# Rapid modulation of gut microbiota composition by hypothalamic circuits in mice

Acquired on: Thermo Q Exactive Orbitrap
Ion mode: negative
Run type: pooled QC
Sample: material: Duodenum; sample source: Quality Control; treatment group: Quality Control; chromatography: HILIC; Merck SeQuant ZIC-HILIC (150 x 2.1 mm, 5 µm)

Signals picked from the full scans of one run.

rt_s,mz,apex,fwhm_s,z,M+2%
723,90.980,3.2e5,26,-,-
723,155.000,3.2e5,70,-,-
723,238.994,3.2e5,13,-,-
723,331.162,9.6e4,22,-,-
723,274.104,9.1e4,13,-,-
723,287.136,7.5e4,19,-,-
723,72.009,6.5e4,67,-,-
723,306.982,4.1e4,26,-,-
723,229.083,3.9e4,19,-,-
723,100.947,3.7e4,19,-,-
723,516.188,3.6e4,16,-,-
723,237.062,3.5e4,38,-,-
723,230.067,2.8e4,29,-,-
726,200.018,5.1e5,16,-,-
726,188.982,2.2e5,10,-,-
726,217.008,2.2e5,10,-,-
726,222.000,1.6e5,13,-,-
726,345.178,1.4e5,16,-,-
726,432.210,7.5e4,22,-,-
726,164.029,4.2e4,109,-,-
726,156.006,4.1e4,35,-,-
726,172.062,3.7e4,70,-,-
726,136.043,3.2e4,32,-,-
729,207.045,4.2e5,13,-,-
729,246.110,2.4e5,13,-,-
729,505.225,2.3e5,13,-,-
729,98.950,8.3e4,74,-,-
729,242.052,5.9e4,77,-,-
732,68.996,3.5e5,13,-,-
732,361.173,2.7e5,16,-,-
732,242.115,2.5e5,13,-,-
732,347.157,2.4e5,13,-,-
732,566.277,1.9e5,13,-,-
732,304.115,1.2e5,13,-,-
732,182.981,9.7e4,16,-,-
732,333.059,8.5e4,13,-,-
732,302.136,7.2e4,13,-,-
732,289.987,6.4e4,16,-,-
732,295.228,5.5e4,211,-,-
732,141.032,5.1e4,26,-,-
